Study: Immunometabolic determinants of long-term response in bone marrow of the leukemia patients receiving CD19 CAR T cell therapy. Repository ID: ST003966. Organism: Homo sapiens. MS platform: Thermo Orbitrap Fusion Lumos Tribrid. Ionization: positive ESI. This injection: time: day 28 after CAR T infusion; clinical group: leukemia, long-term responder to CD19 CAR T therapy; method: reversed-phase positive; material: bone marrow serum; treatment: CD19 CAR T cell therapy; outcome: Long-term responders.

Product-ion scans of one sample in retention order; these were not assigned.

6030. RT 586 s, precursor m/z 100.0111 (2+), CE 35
mz_array = [55.054,43.018,178.292,72.081,44.013,77.041,72.044,55.018,58.029,82.065,42.034,58.065,44.049,178.282,41.038,44.021,57.057,70.065,97.161,83.085,57.045,59.031,50.725,75.026,93.036,72.289,75.692,61.010];
intensity_array = [10000,6114,6059,3939,2667,2562,2228,2214,2080,2004,1967,1813,1753,1467,1289,1262,1201,1186,1121,1097,1015,968,957,954,905,893,892,883];

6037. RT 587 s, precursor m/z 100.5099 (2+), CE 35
mz_array = [60.044,43.018,59.060,55.054,42.034,72.080,58.029];
intensity_array = [10000,5894,3381,1238,1057,580,391];

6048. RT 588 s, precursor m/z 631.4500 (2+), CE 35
mz_array = [89.059,133.085,159.137,178.292,145.122,147.101,103.075,203.163,631.449,177.112,191.127,178.282,101.096,256.692,87.044,131.106,101.059,189.148,205.143,117.090,129.091,242.677,650.939,882.601,277.499,131.070,623.440,248.180];
intensity_array = [10000,6382,5049,3904,3647,2891,2756,2556,2356,1958,1898,1887,1786,1595,1440,1262,1235,1213,1182,1087,952,692,653,625,622,607,597,590];

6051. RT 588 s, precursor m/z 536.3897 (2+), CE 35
mz_array = [89.059,184.073,104.107,159.138,133.086,103.075,178.287,147.101,87.044,101.059,145.122,191.127,177.112,101.096,308.258,203.164,87.080,86.096,131.106,205.143,217.180,527.875,173.153,115.111,129.091,518.358,461.250,177.999];
intensity_array = [10000,7529,5132,4495,4424,3938,3276,2382,1796,1610,1498,1390,1346,1145,1045,1043,1019,1003,997,939,821,786,778,763,707,689,688,683];

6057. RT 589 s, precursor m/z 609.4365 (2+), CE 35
mz_array = [89.059,133.085,145.122,178.287,159.137,203.164,191.127,101.096,147.101,103.075,131.106,609.436,189.148,177.112,101.059,87.044,600.922,205.143,256.692,129.091,161.117,87.080,794.545,285.714,278.706,235.153,249.685,249.169];
intensity_array = [10000,5776,4946,3945,3240,2720,2671,2402,2355,2222,1926,1915,1873,1798,1589,1431,1417,1027,1011,907,900,883,839,781,770,760,742,740];

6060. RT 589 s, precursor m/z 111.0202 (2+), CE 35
mz_array = [88.503,116.962,100.011,134.972,42.034,97.508,157.988,75.935,93.946,58.932,115.964,79.498,91.005,85.943];
intensity_array = [10000,9604,9165,5234,4160,3909,2634,1769,539,410,336,331,325,321];

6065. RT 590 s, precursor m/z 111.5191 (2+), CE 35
mz_array = [116.962,88.503,100.011,134.972,42.034,111.519,97.508,157.988,75.935,100.513,58.932,93.946,89.005,91.005,79.497];
intensity_array = [10000,9932,9219,5190,4155,3491,3474,2502,1735,528,497,432,343,313,307];

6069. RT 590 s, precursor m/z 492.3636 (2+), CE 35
mz_array = [89.059,159.137,103.075,133.086,184.073,145.122,104.107,147.101,203.164,101.096,101.059,191.127,131.106,149.614,87.080,205.143,97.064,99.044,149.624,149.604,87.044,83.085,115.075,177.112,123.080,189.148,111.080,149.594];
intensity_array = [10000,3884,3474,3042,2893,2849,2284,2206,1956,1930,1719,1602,1494,1466,1167,1135,1017,1008,991,982,950,872,759,721,706,692,678,624];

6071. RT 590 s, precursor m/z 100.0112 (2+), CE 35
mz_array = [55.054,178.290,43.018,72.080,77.041,58.028,72.044,83.085,56.049,44.049,58.065,44.021,44.013,82.065,55.018,42.034,57.057,57.045,68.995,61.010,53.498,163.699,70.065,41.936,50.047,161.314,66.491,43.054];
intensity_array = [10000,7529,5711,5462,3291,2769,2356,2049,2039,1880,1851,1574,1560,1429,1402,1382,1273,1093,975,960,933,926,923,920,906,905,895,891];

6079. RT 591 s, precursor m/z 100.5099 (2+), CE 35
mz_array = [60.044,43.018,59.060,55.054,42.034,178.284,44.013,72.080,178.294,58.029];
intensity_array = [10000,6099,3682,1531,811,760,533,529,346,307];

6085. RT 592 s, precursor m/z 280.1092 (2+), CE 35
mz_array = [178.286,117.959,165.073,67.054,81.070,95.085,115.964,119.085,93.069,88.075,173.912,149.096,229.938,517.466,212.023,107.085,81.853,132.060,69.070,234.383,79.012,249.462,128.106,69.664];
intensity_array = [10000,7944,5718,3862,3208,3086,2426,2189,2168,2015,2015,2009,1864,1797,1774,1738,1710,1609,1533,1512,1459,1454,1375,1311];

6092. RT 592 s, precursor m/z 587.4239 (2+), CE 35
mz_array = [89.059,133.085,159.137,145.122,103.075,191.127,178.292,147.101,203.163,101.096,205.143,177.112,87.044,131.106,189.148,101.059,587.424,278.705,117.091,579.411,794.544,234.680,897.612,129.090,115.111,87.080,178.282,256.693];
intensity_array = [10000,6470,5127,4036,3655,2966,2732,2678,2605,2050,1669,1587,1571,1565,1361,1335,1241,1038,909,861,858,852,833,815,792,733,705,674];

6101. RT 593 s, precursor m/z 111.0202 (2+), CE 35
mz_array = [88.503,116.962,100.011,134.972,42.034,97.508,157.988,75.935,93.946,58.932,91.006,79.498];
intensity_array = [10000,9585,9268,5054,4189,4128,2471,1692,456,416,401,353];

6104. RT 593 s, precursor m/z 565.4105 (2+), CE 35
mz_array = [89.059,133.085,145.122,159.137,103.075,203.164,101.096,147.101,191.127,101.059,131.106,87.044,189.148,178.286,205.143,83.085,87.080,565.410,177.112,556.897,263.700,117.091,310.310,161.117,129.091,256.693,557.399,104.107];
intensity_array = [10000,3125,2981,2673,2537,2164,1785,1724,1516,1353,1351,1139,1034,988,903,773,739,706,700,672,590,526,510,492,479,467,453,444];

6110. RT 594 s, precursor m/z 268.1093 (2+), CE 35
mz_array = [245.229,75.026,73.047,178.290,91.057,77.041,93.036,61.010,97.101,241.068,105.073,69.070,87.062,116.052,114.073,119.088,81.070,67.054,133.104,98.984,83.085,100.057,79.021,95.085,227.219,161.135,506.929,270.972];
intensity_array = [10000,8750,7837,7173,6113,4998,4263,3843,2401,2377,2194,2107,1715,1329,1126,1109,1085,1044,1033,945,920,907,858,857,812,784,777,765];

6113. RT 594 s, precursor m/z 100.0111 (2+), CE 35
mz_array = [55.054,72.080,43.018,58.028,83.085,44.049,61.010,42.034,72.044,44.013,178.287,77.042,58.065,68.387,55.018,44.021,68.994,57.057,115.025,75.468,56.049,69.033,57.070,69.708,140.977,64.009,147.813,94.140];
intensity_array = [10000,4913,4707,2419,2382,2025,1902,1794,1542,1435,1293,1170,1070,1044,1028,1002,987,974,944,878,875,864,854,831,805,792,788,780];

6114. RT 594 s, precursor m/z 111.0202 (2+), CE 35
mz_array = [88.503,116.962,100.011,42.034,97.508,134.972,75.935,157.988,58.932,89.005,85.943];
intensity_array = [10000,7681,4565,3333,2336,1924,1619,818,375,337,306];

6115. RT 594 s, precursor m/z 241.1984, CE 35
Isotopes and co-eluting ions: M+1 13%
mz_array = [75.026,93.036,115.057,116.052,241.198,59.031];
intensity_array = [10000,6602,832,795,558,331];

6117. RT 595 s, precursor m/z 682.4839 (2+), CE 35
mz_array = [133.085,682.482,159.137,145.122,103.075,149.612,147.101,149.622,191.127,177.112,203.163,149.602,131.106,101.059,101.096,149.632,189.148,205.143,278.706,235.153,129.090,117.091,184.073,149.593,263.700,178.289,984.665,256.692];
intensity_array = [10000,7563,6675,4363,4092,3796,3291,3008,2898,2864,2683,2659,2433,2384,2112,1875,1873,1809,1725,1482,1471,1415,1378,1362,1348,1061,1049,1040];

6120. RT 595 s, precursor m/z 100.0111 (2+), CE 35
mz_array = [60.044,43.018,59.060,55.054,42.034,178.285,72.080,178.294,44.013,77.041];
intensity_array = [10000,5527,3738,1578,1096,744,583,576,410,352];

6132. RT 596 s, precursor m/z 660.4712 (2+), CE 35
mz_array = [89.059,133.085,660.468,159.137,145.122,103.075,147.101,203.164,177.112,191.127,178.293,131.106,101.059,101.096,205.143,178.283,117.090,189.148,184.073,129.091,256.692,217.180,314.736,278.705,235.154,285.714,115.111,616.421];
intensity_array = [10000,6729,4707,4612,3550,3081,2964,2686,2488,2386,2318,1990,1842,1809,1670,1501,1415,1301,1103,903,839,799,777,691,670,653,627,614];

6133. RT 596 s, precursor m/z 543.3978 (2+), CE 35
mz_array = [89.059,184.073,103.075,159.138,145.122,133.086,147.101,101.096,203.164,191.128,101.059,131.106,87.044,87.080,189.148,534.885,205.143,183.053,85.076,177.112,83.085,104.107,117.091,256.693,535.387,161.117,103.086,263.701];
intensity_array = [10000,5044,3215,3176,3130,3088,2145,2083,2015,1602,1461,1381,1322,1227,1000,919,858,826,790,768,696,683,668,657,596,591,569,561];

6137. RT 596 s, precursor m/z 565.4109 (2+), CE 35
mz_array = [89.059,133.085,159.137,103.075,178.286,147.101,145.122,101.059,131.106,191.127,203.164,87.044,101.096,177.112,556.897,115.111,104.107,184.073,205.143,87.080,282.279,217.180,117.090,285.713,161.117,129.091,83.085,794.547];
intensity_array = [10000,4988,4744,4314,2413,2378,1812,1682,1619,1445,1414,1356,1311,1262,1192,986,974,931,919,898,883,824,675,674,636,618,561,530];

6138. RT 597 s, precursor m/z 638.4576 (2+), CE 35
mz_array = [89.059,145.122,133.085,638.455,147.101,159.137,103.075,203.164,189.148,191.127,131.106,177.112,101.096,101.059,205.143,184.073,117.091,178.286,256.692,263.701,87.044,87.080,629.944,278.706,129.091,630.446,279.180,219.159];
intensity_array = [10000,5166,4316,3250,2812,2773,2717,2324,2007,1841,1787,1772,1754,1572,1539,1433,999,987,981,970,927,806,779,734,721,712,622,612];

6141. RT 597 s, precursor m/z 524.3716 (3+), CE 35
mz_array = [184.073,524.370,104.107,506.359];
intensity_array = [10000,7295,1902,641];

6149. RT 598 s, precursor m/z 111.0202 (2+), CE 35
mz_array = [116.962,88.503,100.011,134.972,42.034,97.508,157.988,75.935,58.932,93.946,91.005,178.287,79.498];
intensity_array = [10000,9375,8589,5200,4441,3740,2727,1891,534,478,432,348,316];

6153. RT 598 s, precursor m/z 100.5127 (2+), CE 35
mz_array = [60.044,43.018,59.060,55.054,42.034,149.612,149.622,149.602,72.080,149.632,44.013,56.049,44.049,58.029];
intensity_array = [10000,6655,3650,1644,1223,1036,734,623,489,423,390,360,329,307];

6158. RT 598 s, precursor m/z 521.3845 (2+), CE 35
mz_array = [89.059,184.073,104.107,145.122,159.138,103.075,480.071,203.164,133.086,101.096,147.101,481.069,131.106,101.059,191.128,147.080,87.044,87.080,205.143,512.872,185.077,189.148,422.064,498.080,83.085,86.096,263.701,123.080];
intensity_array = [10000,8408,3804,3679,3645,3391,3228,2793,2749,2695,2280,1982,1793,1700,1587,1378,1301,1277,1260,1154,1110,1024,965,915,873,756,716,648];

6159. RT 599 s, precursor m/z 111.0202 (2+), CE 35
mz_array = [88.503,116.962,100.011,42.034,97.508,134.972,75.935,157.988,58.932,89.005];
intensity_array = [10000,8096,4534,2949,2092,1755,1532,717,356,334];

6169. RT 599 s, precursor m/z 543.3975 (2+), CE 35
mz_array = [184.073,89.060,159.138,103.075,133.086,147.101,104.107,86.096,101.060,145.122,87.044,101.096,191.128,205.143,177.112,125.000,115.112,131.107];
intensity_array = [10000,2896,1388,1340,1333,746,691,633,627,572,490,474,421,413,383,369,330,330];
